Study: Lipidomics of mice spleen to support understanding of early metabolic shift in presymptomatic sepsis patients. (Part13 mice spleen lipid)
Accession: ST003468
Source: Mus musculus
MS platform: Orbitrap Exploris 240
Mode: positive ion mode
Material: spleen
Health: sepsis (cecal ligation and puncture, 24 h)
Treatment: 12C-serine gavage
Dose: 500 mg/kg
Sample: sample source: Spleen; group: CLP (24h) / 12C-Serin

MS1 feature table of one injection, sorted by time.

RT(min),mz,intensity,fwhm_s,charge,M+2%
1.44,322.078,1.1e6,3,-,-
1.44,227.040,7.6e5,4,-,-
1.44,489.108,4.1e5,5,-,-
1.44,553.197,3.6e5,6,-,-
1.44,551.382,3.5e5,6,-,-
1.45,576.332,2.0e6,3,1,-
1.45,590.348,9.9e5,5,-,-
1.45,558.319,8.8e5,4,1,-
1.45,482.405,5.5e5,18,-,-
1.45,343.263,4.9e5,5,-,-
1.45,489.128,3.7e5,5,-,-
1.45,618.379,3.2e5,2,-,-
1.46,636.424,6.5e5,5,1,-
1.46,399.310,6.2e5,3,-,-
1.46,357.299,4.5e5,3,-,-
1.46,417.321,3.9e5,3,-,-
1.46,339.289,2.7e5,3,-,-
1.47,407.337,7.8e5,4,-,-
1.47,598.387,3.3e5,3,-,-
1.48,487.352,1.2e6,4,1,-
1.49,336.326,3.4e5,4,-,-
1.49,452.394,2.9e5,3,-,-
1.49,240.096,2.7e5,19,-,-
1.49,344.316,2.4e5,3,-,-
1.50,452.374,1.2e6,4,1,-
1.50,526.314,7.5e5,4,1,-
1.50,368.316,3.8e5,5,1,-
1.51,363.311,2.4e6,3,1,-
1.51,380.337,1.8e6,3,1,-
1.51,368.352,8.5e5,3,1,-
1.51,436.400,6.0e5,3,1,-
1.51,387.205,5.0e5,3,-,-
1.51,287.158,4.5e5,5,-,-
1.51,686.574,4.4e5,3,1,-
1.51,408.368,3.4e5,3,1,-
1.51,464.358,3.3e5,3,1,-
1.51,377.326,3.1e5,12,-,-
1.51,394.353,2.4e5,11,-,-
1.51,483.268,2.2e5,5,1,-
1.53,523.097,1.0e6,4,1,29
1.53,540.124,7.8e5,3,1,32
1.53,352.321,5.0e5,4,1,-
1.53,480.343,4.8e5,5,1,-
1.53,324.290,4.6e5,4,1,-
1.53,319.264,3.6e5,4,1,-
1.53,568.155,2.7e5,3,1,30
1.53,286.310,2.4e5,4,1,-
1.53,425.410,2.4e5,4,-,-
1.54,344.352,3.0e5,4,1,-
1.56,319.284,1.9e6,3,1,-
1.56,412.379,1.1e6,4,1,-
1.56,336.311,4.7e5,4,1,-
1.56,333.300,4.0e5,11,1,-
1.56,392.373,3.8e5,3,1,-
1.56,414.358,3.4e5,8,1,-
1.56,364.342,2.3e5,4,1,-
1.57,373.080,3.3e5,3,1,18
1.57,370.332,2.3e5,9,1,-
1.58,654.332,1.9e6,4,1,8
1.58,710.395,9.6e5,4,1,11
1.58,682.364,6.7e5,3,1,-
1.58,637.305,5.1e5,4,1,-
1.58,696.379,2.2e5,3,1,-
1.59,482.361,1.1e6,5,1,4
1.60,510.356,5.7e5,5,1,-
1.60,311.258,3.2e5,6,1,-
1.60,506.324,2.9e5,4,1,-
1.60,275.258,2.4e5,3,-,-
1.65,409.231,2.5e5,5,1,-
1.67,508.376,2.0e6,5,1,5
1.67,504.390,7.1e5,3,1,-
1.67,532.421,7.1e5,4,1,-
1.67,441.321,5.9e5,4,1,-
1.67,481.314,4.9e5,4,1,-
1.67,381.300,4.6e5,3,1,-
1.67,219.174,3.9e5,8,-,-
1.67,476.358,3.4e5,4,1,-
1.67,518.405,2.6e5,3,1,-
1.70,464.314,1.6e6,4,1,4
1.71,523.097,3.9e5,7,1,31
1.71,488.410,3.7e5,3,1,-
1.73,600.403,9.7e5,4,1,7
1.73,345.279,5.2e5,7,1,-
1.73,505.087,3.9e5,5,1,35
1.73,540.124,3.2e5,4,1,34
1.74,650.439,5.0e5,12,1,11
1.74,344.316,3.0e5,4,1,-
1.75,462.313,9.2e5,3,1,-
1.75,434.282,3.4e5,3,1,-
1.75,389.224,3.4e5,4,1,-
1.75,333.161,2.2e5,4,-,-
1.80,464.410,9.3e5,4,1,6
1.81,369.200,1.7e6,3,1,3
1.81,676.455,2.8e5,6,1,17
1.83,354.337,6.3e5,7,1,-
1.83,282.905,2.4e5,31,-,-
1.83,716.552,2.3e5,5,1,-
1.83,558.356,2.1e5,4,1,-
1.84,300.290,8.4e5,3,1,-
1.84,550.387,5.0e5,5,1,-
1.84,521.118,3.7e5,5,1,28
1.85,930.636,2.7e5,4,1,-
1.86,672.526,3.8e5,5,1,-
1.86,370.332,3.5e5,4,1,-
1.88,523.097,1.0e6,4,1,34
1.88,886.610,4.2e5,4,1,12
1.88,540.124,2.9e5,5,1,38
1.88,568.156,2.7e5,5,1,44
1.89,540.160,3.3e5,4,1,34
1.90,408.293,2.3e6,4,1,3
1.90,470.215,1.3e6,3,1,48
1.90,628.499,4.8e5,4,1,-
1.91,842.584,6.3e5,4,1,14
1.91,369.384,2.3e5,4,1,-
1.92,427.303,8.9e5,4,1,-
1.92,387.311,7.7e5,5,1,-
1.92,450.379,4.8e5,4,1,-
1.92,546.353,4.2e5,5,1,-
1.92,422.348,2.4e5,4,1,-
1.95,454.389,9.8e5,5,1,-
1.95,798.558,7.4e5,3,1,13
1.95,584.473,6.0e5,4,1,-
1.96,314.342,1.4e6,4,1,-
1.96,354.337,6.7e5,5,-,-
1.96,326.305,3.6e5,4,-,-
1.97,369.200,1.2e6,3,-,-
1.97,568.157,2.8e5,2,-,-
2.00,503.108,1.6e6,4,1,-
2.00,540.447,1.4e6,4,-,-
2.00,226.042,1.1e6,6,-,-
2.01,227.022,2.0e6,5,-,-
2.01,248.059,1.8e6,4,-,-
2.01,285.009,1.6e6,4,-,-
2.01,268.978,1.4e6,4,-,-
2.01,550.387,1.4e6,5,-,-
2.01,570.190,1.4e6,5,-,-
2.01,300.061,1.2e6,4,-,-
2.01,227.451,1.1e6,4,-,-
2.01,250.038,8.1e5,5,-,-
2.01,598.187,7.5e5,5,-,-
2.01,301.058,7.5e5,5,-,-
2.01,341.054,6.9e5,5,-,-
2.02,225.061,2.5e6,5,-,-
2.02,569.193,2.1e6,5,-,-
2.02,536.165,1.4e6,5,-,-
2.02,267.000,1.3e6,4,-,-
2.02,581.188,1.2e6,5,-,-
2.02,429.089,9.7e5,5,-,-
2.02,556.230,4.9e5,4,-,-
2.05,523.324,1.9e6,3,-,-
2.05,496.421,7.6e5,4,-,-
2.05,388.394,7.2e5,108,-,-
2.06,546.400,1.7e6,3,-,-
2.06,560.416,7.1e5,3,-,-
2.06,360.363,3.9e5,50,-,-
2.07,415.237,3.8e5,3,-,-
2.07,300.144,3.7e5,7,-,-
2.08,666.478,4.2e5,3,-,-
2.08,667.481,3.7e5,4,2,-
2.08,689.994,2.4e5,2,-,-
2.08,949.504,2.4e5,3,-,-
2.09,270.315,4.7e5,3,-,-
2.09,524.097,3.2e5,3,-,-
2.09,541.122,2.7e5,3,-,-
2.10,523.097,5.4e5,4,-,-
2.10,540.123,4.5e5,3,-,-
2.10,238.099,4.0e5,51,-,-
2.10,422.399,2.4e5,4,-,-
2.11,452.394,6.1e5,5,1,-
2.11,597.116,3.4e5,5,-,-
2.12,670.510,6.3e5,4,1,-
2.12,645.466,2.9e5,4,2,-
2.12,282.279,2.3e5,5,-,-
2.12,214.918,2.2e5,6,-,-
2.14,714.605,1.5e6,2,1,-
2.14,742.637,1.3e6,3,1,-
2.14,728.625,4.7e5,2,1,-
2.14,567.176,2.3e5,3,-,-
2.14,623.454,2.2e5,4,2,-
2.14,484.229,2.1e5,3,-,-
2.15,499.189,4.9e5,7,1,-
2.15,678.470,3.4e5,6,1,-
2.15,576.402,2.3e5,5,-,-
2.17,626.484,8.2e5,4,1,-
2.17,798.426,5.5e5,5,1,-
2.17,425.223,3.8e5,9,-,-
2.17,520.338,3.1e5,6,-,-
2.17,544.340,2.5e5,6,1,-
2.17,391.342,2.5e5,5,-,-
2.17,413.324,2.2e5,4,-,-
2.18,713.512,2.6e6,5,1,10
2.18,714.473,2.0e6,5,1,14
2.18,685.521,1.5e6,5,1,-
2.18,735.485,1.4e6,4,1,33
2.18,683.544,1.2e6,4,1,-
2.18,762.504,1.1e6,3,1,-
2.18,1037.773,1.0e6,3,1,23
2.18,680.535,9.5e5,3,2,-
2.18,797.475,8.1e5,5,1,-
2.18,706.507,6.7e5,7,-,-
2.18,712.515,6.4e5,4,-,-
2.18,729.536,6.0e5,4,1,34
2.18,685.030,5.7e5,3,-,-
2.18,399.259,5.7e5,5,1,-
2.18,704.585,5.5e5,5,1,-
2.18,769.472,5.5e5,4,1,-
2.18,371.240,5.1e5,6,1,-
2.18,369.241,4.2e5,3,-,-
2.18,729.486,3.9e5,5,1,-
2.18,432.227,3.5e5,3,-,-
2.18,706.990,3.2e5,3,-,-
2.18,669.548,3.2e5,5,1,-
2.18,408.368,2.8e5,5,1,-
2.18,813.501,2.7e5,4,1,-
2.18,748.488,2.7e5,3,2,-
2.18,350.255,2.2e5,11,-,-
2.19,313.274,2.3e6,5,1,-
2.19,331.284,1.6e6,4,1,-
2.19,447.099,6.0e5,5,1,24
2.19,651.537,3.0e5,5,-,-
2.19,429.089,2.4e5,7,-,-
2.19,342.337,2.3e5,5,-,-
2.19,875.473,2.2e5,5,1,-
2.19,515.161,2.1e5,6,-,-
2.20,401.247,3.5e5,7,1,-
2.20,736.454,2.7e5,5,-,-
2.20,690.473,2.7e5,7,-,-
2.20,709.541,2.6e5,6,-,-
2.20,331.248,2.2e5,9,-,-
2.21,533.280,8.5e5,5,1,-
2.21,483.226,6.4e5,7,-,-
2.21,367.227,2.9e5,3,-,-
2.21,712.590,2.7e5,5,-,-
2.21,236.168,2.6e5,9,-,-
2.22,614.143,6.0e5,4,1,41
2.22,597.116,4.1e5,4,1,-
2.23,408.308,2.5e6,3,1,-
2.23,714.605,1.5e6,3,1,12
2.23,582.457,9.0e5,4,1,-
2.23,250.178,6.8e5,5,-,-
2.23,211.169,6.4e5,3,1,-
2.23,209.154,4.3e5,3,-,-
2.23,210.185,3.8e5,4,-,-
2.23,266.173,3.7e5,3,-,-
2.23,227.212,3.6e5,3,-,-
2.23,221.175,3.2e5,4,-,-
2.23,713.611,2.6e5,3,-,-
2.23,673.471,2.4e5,3,-,-
2.24,459.416,2.6e6,3,1,5
2.24,431.384,2.4e6,4,1,5
2.24,742.637,1.5e6,5,1,13
2.24,445.400,1.4e6,3,1,-
2.24,448.185,1.1e6,4,1,17
2.24,476.217,8.4e5,5,1,28
2.24,424.283,6.9e5,4,1,-
2.24,226.180,6.4e5,4,-,-
2.24,505.087,5.0e5,5,1,31
2.24,244.191,4.1e5,3,-,-
2.24,375.094,3.7e5,4,-,-
2.24,741.640,3.3e5,4,-,-
2.24,728.625,3.2e5,4,-,-
2.24,347.316,2.6e5,4,-,-
2.24,362.303,2.5e5,3,1,-
2.24,490.233,2.2e5,3,-,-
2.24,431.159,2.1e5,3,-,-
2.25,778.673,5.0e5,3,1,-
2.27,690.141,1.0e6,5,1,56
2.27,568.155,4.4e5,6,1,41
2.27,484.417,2.3e5,5,-,-
2.27,915.790,2.2e5,3,-,-
2.27,304.300,2.2e5,48,-,-
2.28,523.097,9.3e5,6,1,32
2.28,718.172,3.8e5,4,1,53
2.28,557.414,2.6e5,3,1,-
2.29,540.124,1.3e6,6,1,30
2.29,538.431,1.1e6,4,1,-
2.29,510.392,3.3e5,5,1,-
2.30,282.905,2.5e5,39,-,-
2.31,538.388,3.0e5,6,1,-
2.31,409.231,2.9e5,5,1,-
2.31,532.355,2.6e5,4,1,-
2.34,725.278,2.6e5,3,1,33
2.35,466.329,1.1e6,5,1,5
2.35,424.415,1.0e6,4,1,5
2.35,494.405,6.9e5,4,1,-
2.35,874.484,3.1e5,3,1,46
2.36,519.139,1.1e6,5,1,31
2.36,480.157,4.0e5,5,1,26
2.36,547.083,2.6e5,4,1,29
2.38,704.191,4.4e5,5,1,50
2.39,466.426,1.0e6,5,1,5
2.40,597.116,3.5e5,5,1,43
2.40,394.217,2.6e5,5,1,-
2.40,579.106,2.2e5,5,1,32
2.42,690.141,1.1e6,4,1,47
2.42,450.379,3.6e5,4,1,-
2.42,718.172,3.3e5,3,1,53
2.43,429.089,2.0e6,4,1,23
2.43,582.207,1.3e6,4,1,34
2.43,447.099,1.0e6,4,1,21
2.44,431.384,2.0e6,4,1,4
2.44,459.416,1.9e6,4,1,5
2.44,228.196,1.5e6,5,1,-
2.44,445.400,8.8e5,4,1,-
2.44,244.191,5.8e5,4,1,-
2.44,250.178,5.2e5,4,-,-
2.44,424.283,3.6e5,4,1,-
2.44,408.309,3.2e5,5,1,-
2.44,226.180,3.0e5,5,1,-
2.44,559.132,2.9e5,4,1,38
2.44,211.169,2.6e5,4,-,-
2.44,575.105,2.5e5,5,1,38
2.46,484.436,1.0e6,5,1,-
2.51,704.190,2.4e5,4,1,47
2.56,614.143,4.2e5,5,1,42
2.56,597.116,2.9e5,5,1,45
2.60,469.081,8.1e5,4,1,23
2.60,547.402,7.4e5,5,1,10
2.60,447.100,6.1e5,4,1,23
2.60,429.089,4.3e5,5,1,23
2.60,474.313,3.7e5,5,1,-
2.60,464.127,3.3e5,5,1,33
2.60,485.055,2.7e5,3,1,31
2.61,519.371,2.3e5,5,1,-
2.65,340.394,2.2e5,5,1,-
2.66,519.139,3.3e5,5,1,31
2.67,410.399,2.0e6,4,1,4
2.70,328.321,3.4e5,5,1,-
2.70,512.394,2.4e5,5,1,-
2.73,402.358,4.9e5,5,1,-
2.74,297.279,2.1e6,4,1,2
2.74,379.282,6.8e5,4,1,-
2.74,457.287,4.9e5,4,1,-
2.74,357.300,3.8e5,4,1,-
2.74,265.253,3.4e5,4,1,-
2.74,430.389,2.3e5,4,1,-
2.75,530.376,9.2e5,4,1,7
2.75,454.426,2.6e5,5,1,-
2.79,456.360,2.2e5,4,1,-
2.80,552.403,2.7e5,6,1,-
2.80,284.295,2.5e5,5,1,-
2.82,415.342,5.5e5,5,1,-
2.82,455.334,5.2e5,5,1,-
2.82,450.379,2.4e5,5,1,-
2.83,343.263,4.2e5,4,1,-
2.87,295.299,5.7e5,3,1,-
2.93,673.241,2.4e6,6,1,-
2.93,655.206,2.3e6,5,-,-
2.93,285.010,1.9e6,3,-,-
2.93,227.452,1.5e6,3,-,-
2.93,672.205,1.2e6,6,-,-
2.94,297.083,2.7e6,5,-,-
2.94,686.256,2.1e6,6,-,-
2.94,207.033,1.9e6,6,-,-
2.95,685.258,2.5e6,5,-,-
2.95,227.022,2.1e6,5,-,-
2.95,268.978,1.5e6,6,-,-
2.95,248.059,1.5e6,6,-,-
2.95,375.096,1.0e6,6,-,-
2.99,764.158,3.9e5,4,-,-
3.00,514.390,6.4e5,3,-,-
3.01,367.227,2.1e6,3,1,-
3.01,770.667,3.5e5,3,-,-
3.01,389.209,3.0e5,3,-,-
3.01,579.106,2.8e5,5,1,-
3.02,443.268,1.3e6,3,1,-
3.02,746.596,1.2e6,3,-,-
3.02,312.363,1.1e6,5,1,-
3.02,742.636,6.8e5,3,1,-
3.02,310.310,6.6e5,5,-,-
3.02,681.495,3.4e5,4,-,-
3.02,511.255,3.3e5,4,-,-
3.02,350.254,2.1e5,9,-,-
3.04,763.566,1.5e6,3,1,-
3.04,560.386,5.0e5,5,1,-
3.04,790.558,4.6e5,4,1,-
3.04,537.310,4.1e5,3,-,-
3.04,574.402,3.6e5,3,-,-
3.04,597.116,3.2e5,4,1,-
3.04,762.570,2.8e5,3,-,-
3.04,274.274,2.5e5,7,-,-
3.05,614.142,1.8e6,5,1,42
3.05,210.110,3.2e5,4,-,-
3.05,236.168,3.1e5,5,-,-
3.05,532.355,3.0e5,4,-,-
3.05,232.928,2.9e5,5,-,-
3.05,255.944,2.5e5,4,-,-
3.05,288.922,2.3e5,6,-,-
3.06,371.240,5.0e5,6,1,-
3.06,214.918,4.8e5,5,-,-
3.06,659.482,3.4e5,5,2,-
3.06,411.243,3.1e5,5,-,-
3.07,282.905,2.5e5,8,-,-
3.09,688.161,5.4e5,5,1,41
3.09,671.135,3.6e5,4,1,61
3.10,637.468,3.1e5,4,2,-
3.11,319.263,1.2e6,3,1,-
3.11,324.362,2.9e5,5,-,-
3.12,654.515,2.4e5,5,-,-
3.13,764.159,7.3e5,3,1,53
